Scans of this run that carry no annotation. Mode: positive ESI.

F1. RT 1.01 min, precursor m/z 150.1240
91.056:7 100.951:10 104.011:9 106.065:11 106.082:10 108.085:7 109.099:9 119.075:7 120.081:20 121.086:9 134.097:44 134.940:8 135.104:100 136.105:22

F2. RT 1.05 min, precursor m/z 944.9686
643.811:61 673.282:28 675.349:100 709.771:51 726.694:42 746.783:68 766.181:98 766.716:47 770.147:61 803.190:86 871.545:68

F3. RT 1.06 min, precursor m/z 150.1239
90.976:4 104.003:12 104.054:4 108.079:9 120.082:24 134.097:28 134.940:13 135.014:5 135.104:100 136.106:33

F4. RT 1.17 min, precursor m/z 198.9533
120.943:16 122.951:31 130.957:14 131.979:13 138.952:62 139.951:21 140.958:21 156.964:41 158.970:41 159.970:15 162.052:14 174.974:100 175.974:14 176.983:20

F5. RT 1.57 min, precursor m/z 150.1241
106.069:30 108.079:13 115.051:12 116.933:15 119.075:13 120.082:37 131.956:17 132.078:11 134.096:66 134.940:16 135.106:100 136.108:58 136.864:13 150.126:21

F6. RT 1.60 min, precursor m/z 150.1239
94.064:8 95.086:8 106.063:10 107.072:17 108.077:10 118.063:10 120.086:12 121.086:7 134.098:47 135.105:100 136.043:3 136.109:19 138.089:6 148.112:10

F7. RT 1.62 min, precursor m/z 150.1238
76.884:10 91.056:11 103.058:11 104.007:14 107.074:13 116.931:13 120.082:39 120.103:15 122.098:9 134.096:59 134.135:10 135.105:100 135.130:3 136.106:11

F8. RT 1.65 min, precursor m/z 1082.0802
144.082:49 144.952:4 145.105:5 145.170:6 157.102:5 161.108:100 162.077:13 162.111:27 311.114:12 456.303:10 691.802:8 752.046:11 909.697:14

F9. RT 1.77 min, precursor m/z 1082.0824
103.059:14 117.068:15 144.081:100 145.084:24 161.109:56 162.004:5 162.117:15 655.737:10 922.007:8 943.997:11

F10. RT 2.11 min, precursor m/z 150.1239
92.952:16 105.055:16 116.933:16 118.065:14 120.082:54 121.079:17 134.097:84 134.945:16 135.104:100 136.107:28 137.020:13 138.103:7 139.077:5 150.128:34

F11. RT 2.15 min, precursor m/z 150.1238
91.051:10 94.064:6 104.052:8 105.071:9 106.067:8 107.072:8 115.051:4 116.932:18 120.079:14 134.097:58 135.105:100 136.106:18 148.117:9 150.127:12

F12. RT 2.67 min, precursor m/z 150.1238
91.056:5 107.074:4 116.931:6 117.058:7 117.073:5 120.081:11 129.114:2 134.098:19 135.105:100 136.106:6 137.106:6 148.112:4

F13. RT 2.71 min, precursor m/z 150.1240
94.072:9 99.950:10 107.073:6 115.053:6 118.068:8 118.930:11 118.963:6 120.085:11 122.104:7 133.088:8 134.097:56 135.104:100 136.108:14 150.127:21

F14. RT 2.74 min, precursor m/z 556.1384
136.063:100 137.064:19 326.079:13 330.333:14 361.006:13 388.384:13 397.393:14 398.938:16 405.400:13 406.294:14 426.101:14 440.024:18 502.830:22 521.775:14

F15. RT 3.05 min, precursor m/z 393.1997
141.101:71 183.900:65 195.076:71 196.917:79 223.103:90 259.113:87 269.132:76 278.883:100 280.894:79 282.093:64 294.900:71 295.016:81 298.857:94 300.914:85

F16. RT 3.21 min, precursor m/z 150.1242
105.070:9 106.065:7 107.073:14 116.931:9 117.068:10 118.072:10 119.071:8 120.082:18 121.091:8 123.019:12 134.097:74 135.104:100 136.110:12 137.108:7

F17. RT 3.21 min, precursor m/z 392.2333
98.061:67 112.088:68 116.065:69 123.083:76 149.020:68 286.690:81 312.918:85 329.986:85 334.707:89 335.114:67 342.300:100 344.229:67 360.889:70 377.233:69

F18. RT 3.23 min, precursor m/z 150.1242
93.057:9 107.077:20 116.933:9 119.069:7 120.080:41 121.088:11 122.098:8 132.086:9 133.067:9 134.096:62 135.105:100 136.109:17 137.108:8 150.128:32

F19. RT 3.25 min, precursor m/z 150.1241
92.046:6 95.072:6 116.059:6 116.931:6 120.080:8 121.083:8 122.094:7 132.083:10 134.097:50 134.943:9 135.105:100 136.108:10 137.113:7 150.128:17

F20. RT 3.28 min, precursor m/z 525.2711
207.102:77 216.102:72 252.116:77 281.144:96 285.021:79 307.094:100 339.859:87 345.973:89 352.863:68 362.214:81 368.895:91 371.230:77 414.202:83 437.261:93

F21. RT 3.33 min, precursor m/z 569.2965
110.075:70 129.109:100 160.074:64 177.108:74 198.969:81 205.011:64 237.115:59 265.102:82 278.849:68 296.141:91 309.143:66 325.148:61 452.155:62 485.984:59

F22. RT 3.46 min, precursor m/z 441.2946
116.070:52 117.079:12 185.167:78 186.164:13 199.184:11 213.161:100 214.165:33 229.153:46 239.191:11 255.136:11 267.047:14 281.044:11 297.146:11 439.227:15

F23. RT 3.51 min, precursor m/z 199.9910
113.984:17 122.952:33 138.950:100 140.961:30 148.059:20 150.918:21 156.961:43 157.969:18 158.970:57 160.967:17 163.036:17 174.971:44 176.982:17 187.032:17

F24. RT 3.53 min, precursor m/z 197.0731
120.944:15 123.010:13 123.027:13 138.953:14 140.957:11 150.974:16 156.962:32 158.970:24 162.909:13 174.972:100 175.974:11 176.983:33 179.924:11 188.964:16

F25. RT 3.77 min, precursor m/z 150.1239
104.054:7 105.057:6 107.072:12 108.075:7 116.935:6 117.058:7 117.075:7 119.073:6 120.080:12 133.962:7 134.096:70 134.151:7 135.104:100 136.107:14

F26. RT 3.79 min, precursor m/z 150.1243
103.054:5 106.068:10 107.080:5 108.085:11 118.072:9 119.073:5 120.079:32 121.084:6 134.097:78 135.104:100 136.108:10 137.110:6 148.116:13 150.126:14

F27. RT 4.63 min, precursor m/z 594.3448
104.109:53 132.102:23 133.103:14 148.983:17 252.094:17 287.118:15 307.111:16 318.117:16 431.260:14 558.341:36 576.354:100 577.355:51 578.342:19 579.340:15

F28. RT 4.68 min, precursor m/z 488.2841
105.070:9 197.116:9 252.157:9 255.114:10 293.231:9 337.254:12 338.255:8 370.235:9 412.284:11 413.266:100 456.257:11 470.292:49 471.290:11 474.272:8

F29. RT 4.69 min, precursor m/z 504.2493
135.079:59 183.115:68 254.032:53 256.187:54 267.118:63 306.056:59 349.161:62 398.073:55 401.188:64 413.264:58 472.134:56 486.254:100 488.305:69 499.223:78

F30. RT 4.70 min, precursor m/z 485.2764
227.141:10 337.255:21 338.260:9 355.267:6 370.234:6 412.286:100 413.287:25 414.299:6 430.294:30 431.298:12 448.306:7 449.308:8 466.323:7 470.293:11

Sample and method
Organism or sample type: Acropora yongei
MS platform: maXis
This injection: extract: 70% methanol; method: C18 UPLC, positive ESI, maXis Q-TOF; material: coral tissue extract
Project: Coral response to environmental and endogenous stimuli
